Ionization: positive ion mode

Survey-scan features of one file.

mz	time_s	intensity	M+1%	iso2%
102.019	389	2.0e1	-	-
100.515	389	1.7e1	-	-
130.012	390	1.9e1	-	-
128.956	391	6.3e1	-	-
870.030	391	1.4e1	-	-
158.006	391	3.3e1	-	-
597.236	392	1.4e1	-	-
347.175	393	1.5e1	-	-
114.975	395	1.5e1	-	-
112.019	396	2.8e1	-	-
169.979	396	2.1e1	-	-
130.969	396	7.0e1	-	-
315.217	397	4.8e1	-	-
764.356	397	2.9e1	25	-
549.272	397	7.1e1	-	-
113.969	397	6.4e1	-	-
315.222	397	5.3e1	-	-
567.281	397	3.7e1	-	-
800.238	397	3.5e1	-	-
729.310	397	2.7e1	-	-
100.513	398	1.7e1	-	-
226.093	399	1.4e1	-	-
115.969	399	1.7e1	-	-
169.977	400	1.6e1	-	-
111.987	401	2.5e1	-	-
128.955	402	5.5e1	-	-
102.021	402	1.7e1	-	-
158.002	404	3.5e1	-	-
111.023	405	6.3e1	-	-
838.217	405	3.2e1	-	-
557.130	405	3.6e1	-	-
821.176	406	2.0e1	-	-
115.972	406	2.0e1	-	-
141.962	407	4.5e1	-	-
186.955	408	4.2e1	-	-
111.990	409	2.5e1	-	-
791.165	409	1.7e1	-	-
159.972	409	1.5e1	-	-
145.930	409	1.4e1	-	-
241.887	410	1.4e1	-	-
